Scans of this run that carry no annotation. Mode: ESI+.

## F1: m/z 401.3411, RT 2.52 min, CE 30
{"mz": [59.0612,92.1030,191.1065,237.9154,273.1738,401.3378],
 "intensity": [80,100,53,28,36,54]}

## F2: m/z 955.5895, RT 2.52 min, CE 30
{"mz": [76.0901,92.1035,114.9037,120.0363,242.9222,453.5441,595.2315,766.9053,855.3295],
 "intensity": [61,100,66,61,57,72,64,76,69]}

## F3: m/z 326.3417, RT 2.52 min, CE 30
{"mz": [66.8973,285.2970,326.3425],
 "intensity": [5,8,100]}

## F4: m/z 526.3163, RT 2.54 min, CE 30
{"mz": [50.9323,68.9098,92.1014,135.0803,136.9400,209.1172,316.0901],
 "intensity": [28,27,100,65,30,91,33]}

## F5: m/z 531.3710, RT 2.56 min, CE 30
{"mz": [55.9174,59.0612,236.0518,282.2781,402.7207],
 "intensity": [4,100,5,11,5]}

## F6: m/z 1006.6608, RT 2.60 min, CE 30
{"mz": [83.0500,149.0596,163.1124,219.1740,321.1339,354.3672,377.1949,415.1736,471.2366,487.1941,503.4618,525.2456,527.2961,543.2597,563.2229,575.7620,611.7476,635.2432],
 "intensity": [18,29,31,79,100,18,78,81,37,66,21,54,41,39,26,20,20,56]}

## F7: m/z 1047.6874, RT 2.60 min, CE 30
{"mz": [92.0990,92.1049,200.8222,467.5081],
 "intensity": [50,100,27,35]}

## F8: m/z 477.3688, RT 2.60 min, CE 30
{"mz": [59.0613,80.9857,92.1012,151.1226,163.2124,197.7725],
 "intensity": [100,5,13,4,6,5]}

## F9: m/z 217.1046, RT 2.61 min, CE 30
{"mz": [50.9185,58.0014,67.0277,92.1018,114.0913,133.9880,146.0274,217.1045],
 "intensity": [4,4,5,6,6,5,6,100]}

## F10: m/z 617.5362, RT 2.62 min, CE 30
{"mz": [59.0613,92.1006,92.1060],
 "intensity": [100,3,3]}

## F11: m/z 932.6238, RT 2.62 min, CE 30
{"mz": [92.1029,176.0919,203.1061,259.1691,630.9066,721.0743,842.3779],
 "intensity": [9,4,8,100,6,4,5]}

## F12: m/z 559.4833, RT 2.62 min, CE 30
{"mz": [59.0612,92.1017,118.9959,192.1018,219.1734,225.2568,247.1809,248.1642,249.3122,265.1906,270.0679,281.2944,282.2788,299.3043,303.2427,304.2276,447.3576,503.4201],
 "intensity": [21,20,10,11,16,9,43,65,11,41,9,32,100,43,15,19,15,42]}

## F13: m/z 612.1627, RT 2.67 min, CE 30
{"mz": [54.9790,75.1060,92.1013,92.1064,95.8646,121.1493,223.0634,299.0616,340.3238,355.0697,424.0565,533.2784],
 "intensity": [26,33,68,51,31,30,58,100,28,45,27,30]}

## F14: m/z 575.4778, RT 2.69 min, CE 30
{"mz": [59.0612,73.0766,85.0767,92.1043,282.2787,311.3051,557.4654,575.4784],
 "intensity": [4,4,6,4,100,35,7,37]}

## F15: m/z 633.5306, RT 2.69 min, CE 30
{"mz": [59.0613,92.1042,102.0834,167.9621,281.3393,282.2786,311.3058,394.2402,405.7066,448.1821,460.7163,557.4639,575.4780],
 "intensity": [17,13,7,9,8,77,36,9,9,9,9,9,100]}

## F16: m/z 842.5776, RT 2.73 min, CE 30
{"mz": [59.0612,92.1052,96.0068,151.9923,152.0217,155.8264,160.1387,522.8963,733.6309],
 "intensity": [100,49,12,14,14,13,13,13,14]}

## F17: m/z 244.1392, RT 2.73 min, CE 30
{"mz": [51.0286,92.1035,94.0217,101.0089,119.0192,124.0247,137.0296,142.0349,160.0453,161.0657,179.0764,179.9781,184.0816],
 "intensity": [5,25,4,24,100,6,18,51,10,79,34,5,5]}

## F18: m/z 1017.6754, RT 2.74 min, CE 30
{"mz": [91.9929,92.1054,726.4653,892.4259,925.6901,930.5199],
 "intensity": [45,100,55,53,55,55]}

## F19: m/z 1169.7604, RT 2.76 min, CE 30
{"mz": [92.1033,186.0731,322.7326,492.0138,615.3419,648.7506],
 "intensity": [100,41,45,49,58,49]}

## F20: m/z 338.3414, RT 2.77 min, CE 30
{"mz": [69.0706,70.9702,85.1019,92.1012,111.1168,167.8559,256.2631,338.3397],
 "intensity": [37,33,36,77,34,30,87,100]}

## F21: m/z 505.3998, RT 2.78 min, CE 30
{"mz": [59.0612,92.1025,106.0141,174.9032,209.0528,251.7908,371.9077,409.7003,446.7183,485.9942],
 "intensity": [100,8,3,4,3,4,4,4,4,4]}

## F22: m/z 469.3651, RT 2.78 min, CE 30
{"mz": [59.0612,92.1058,134.0506,182.0169,346.3187,469.3657],
 "intensity": [100,83,30,30,29,82]}

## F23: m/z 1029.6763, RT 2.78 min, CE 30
{"mz": [92.1026,138.9052,138.9178,267.9831,403.3102,465.4653,490.0895,496.5280,764.1210,972.9248,1018.8763],
 "intensity": [100,26,26,31,29,29,34,30,30,32,36]}

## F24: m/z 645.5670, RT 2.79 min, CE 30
{"mz": [59.0613,92.1024,279.7525],
 "intensity": [100,15,3]}

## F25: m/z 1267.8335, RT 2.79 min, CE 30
{"mz": [92.1023,95.8781,120.1119,543.4890,1229.3390],
 "intensity": [100,20,20,22,23]}

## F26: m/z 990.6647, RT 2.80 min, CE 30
{"mz": [92.0999,92.1062,219.1545,219.1746,241.7773,447.0682,471.2036,527.2590,551.5553,563.2241,583.3234,637.2640,783.1542,898.7791],
 "intensity": [26,47,16,58,12,17,100,20,14,19,34,16,15,15]}

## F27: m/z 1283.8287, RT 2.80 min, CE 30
{"mz": [89.8141,92.1043,112.1891,118.4697,181.3712,198.8551,302.4696,401.6164,463.4873],
 "intensity": [25,100,29,29,25,27,29,27,31]}

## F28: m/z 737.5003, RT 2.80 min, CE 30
{"mz": [59.0613,92.1016,217.8434,354.3510,545.3082,683.6649],
 "intensity": [100,27,6,9,11,8]}

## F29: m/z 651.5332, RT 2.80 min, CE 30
{"mz": [57.0708,59.0613,70.0774,100.0758,175.9716,300.2624,511.8468,651.5285],
 "intensity": [79,82,80,71,79,75,85,100]}

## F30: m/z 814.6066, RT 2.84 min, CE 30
{"mz": [81.0705,85.1020,86.0971,92.1006,93.0705,95.0860,184.0733,629.5477],
 "intensity": [4,3,4,4,3,5,100,16]}

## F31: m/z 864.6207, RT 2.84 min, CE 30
{"mz": [86.0968,92.1015,184.0732],
 "intensity": [6,3,100]}

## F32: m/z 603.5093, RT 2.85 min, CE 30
{"mz": [73.0768,85.0766,310.3100,339.3357,370.3092,376.8904,402.7471,409.0858,442.4122,523.6901,571.1440,585.4958,603.5067],
 "intensity": [5,5,100,32,3,3,4,4,3,3,3,7,38]}

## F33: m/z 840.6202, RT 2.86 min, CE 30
{"mz": [86.0970,184.0732],
 "intensity": [5,100]}

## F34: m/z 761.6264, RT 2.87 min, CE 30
{"mz": [86.0967,92.1009,92.1067,126.8600,184.0732,262.1715,606.5493],
 "intensity": [4,6,5,3,100,3,3]}

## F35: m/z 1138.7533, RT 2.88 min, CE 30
{"mz": [163.1111,219.1740,328.0854,347.2976,456.8990,563.2257,568.3774,704.1840,810.2873],
 "intensity": [78,79,61,57,54,100,58,59,69]}

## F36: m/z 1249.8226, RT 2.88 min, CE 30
{"mz": [92.1045,110.9403,180.8278,488.0008,517.6122,678.3582,769.4114,775.1676,1184.1414],
 "intensity": [100,70,59,72,99,76,80,78,73]}

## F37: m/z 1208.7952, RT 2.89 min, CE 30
{"mz": [112.8758,201.0905,222.1471,257.1533,259.1690,870.7067,1106.4153],
 "intensity": [16,34,17,77,100,19,20]}

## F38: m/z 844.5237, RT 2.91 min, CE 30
{"mz": [69.0445,92.1047,102.9048,150.1139,184.0731,185.0767,234.0990],
 "intensity": [24,100,28,26,74,42,29]}

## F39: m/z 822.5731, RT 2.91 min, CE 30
{"mz": [81.9212,92.1025,184.0740,295.2378,351.2254,452.9309,461.4339],
 "intensity": [24,36,100,27,25,26,27]}

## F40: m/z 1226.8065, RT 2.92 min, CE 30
{"mz": [92.1037,112.0459,141.8442,237.1113,293.1742,308.3165,438.3730,1038.4530],
 "intensity": [100,24,24,36,46,25,26,28]}

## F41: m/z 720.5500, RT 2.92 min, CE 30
{"mz": [86.0969,92.1002,92.1065,184.0732],
 "intensity": [8,7,8,100]}

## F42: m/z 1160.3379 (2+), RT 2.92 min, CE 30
{"mz": [180.5815,184.0725,396.7909,507.2013,529.1091,618.0227,682.6968,1017.9628,1732.2856,2022.7603],
 "intensity": [16,100,21,22,26,27,26,30,31,42]}

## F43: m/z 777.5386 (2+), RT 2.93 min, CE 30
{"mz": [111.1204,127.3218,129.6077,160.5448,260.0520,278.4420,325.4435,478.3297,502.3294,909.8535,1104.8418,1276.9482],
 "intensity": [26,25,31,30,35,41,42,93,100,55,56,54]}

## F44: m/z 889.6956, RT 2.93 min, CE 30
{"mz": [97.9528,137.1837,174.1951,179.7948,184.0729,213.0801,240.8234,526.0034,568.1089],
 "intensity": [10,9,12,11,100,11,10,12,12]}

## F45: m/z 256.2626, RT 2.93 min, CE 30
{"mz": [79.9139,88.0760,92.1000,92.1062,154.0161,159.8882,256.2623],
 "intensity": [8,11,21,35,9,8,100]}

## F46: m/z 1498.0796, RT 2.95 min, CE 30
{"mz": [124.9997,184.0731,209.2310,470.0190,532.7711,611.5513,625.1708,693.2810,1105.3467],
 "intensity": [3,100,3,3,4,4,4,4,4]}

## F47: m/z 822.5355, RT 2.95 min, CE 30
{"mz": [67.9549,81.0708,86.0968,92.1044,125.0803,126.9873,162.9558,184.0730,219.1704,248.0248,324.2056,384.3508],
 "intensity": [22,27,25,100,28,24,60,93,26,25,25,27]}

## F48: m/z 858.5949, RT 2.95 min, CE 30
{"mz": [92.1014,184.0734,247.7395,355.3555,837.5762],
 "intensity": [82,100,24,27,28]}

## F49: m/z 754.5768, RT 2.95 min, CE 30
{"mz": [53.5415,54.1376,69.3630,69.3815,86.7451,90.0558,124.6139,184.0727,280.4659,418.5106],
 "intensity": [11,11,15,11,12,13,17,100,14,16]}

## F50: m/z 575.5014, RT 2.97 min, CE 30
{"mz": [57.0708,59.0611,71.0863,81.0704,85.1015,205.7632,575.4988],
 "intensity": [63,59,100,100,57,59,77]}

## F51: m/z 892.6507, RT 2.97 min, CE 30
{"mz": [80.0341,84.1155,100.9793,142.0638,184.0732,254.8054,399.2821],
 "intensity": [12,12,13,14,100,16,14]}

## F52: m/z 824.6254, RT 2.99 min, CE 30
{"mz": [59.0612,86.0970,92.1056,184.0731,185.0765],
 "intensity": [7,6,7,100,4]}

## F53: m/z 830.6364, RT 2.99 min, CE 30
{"mz": [86.0970,92.0997,92.1056,94.9588,146.9821,184.0732,647.4907],
 "intensity": [7,5,3,4,4,100,5]}

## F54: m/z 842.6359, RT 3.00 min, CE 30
{"mz": [86.0970,92.1037,184.0732],
 "intensity": [8,8,100]}

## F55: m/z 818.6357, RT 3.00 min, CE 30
{"mz": [86.0970,184.0731],
 "intensity": [5,100]}

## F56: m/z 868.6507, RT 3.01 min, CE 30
{"mz": [66.9681,86.0970,92.1012,124.0423,184.0732,328.0551,344.2214,622.5977,700.3399],
 "intensity": [3,6,4,3,100,3,3,3,3]}

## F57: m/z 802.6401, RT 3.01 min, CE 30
{"mz": [86.0970,118.0688,124.0575,160.1099,181.1095,184.0731,201.9846,224.0779,306.9800,316.2600],
 "intensity": [5,4,4,4,5,100,4,5,4,4]}

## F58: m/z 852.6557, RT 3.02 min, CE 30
{"mz": [92.1008,92.1064,184.0731],
 "intensity": [5,4,100]}

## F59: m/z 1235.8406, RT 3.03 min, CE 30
{"mz": [92.0994,92.1057,120.1635,566.5620,1066.8793,1199.3722],
 "intensity": [42,100,21,22,23,25]}

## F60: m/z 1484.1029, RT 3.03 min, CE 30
{"mz": [167.1255,184.0733,277.8794,300.2531,575.7139,768.4696,1240.4943],
 "intensity": [25,100,36,32,30,35,30]}

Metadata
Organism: Homo sapiens
Instrument: Thermo Q Exactive Orbitrap
Sample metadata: material: cultured CD34+-derived reticulocytes; extract: MeOH:MeCN:H2O (5:3:2); method: lipidomics, positive mode
Project: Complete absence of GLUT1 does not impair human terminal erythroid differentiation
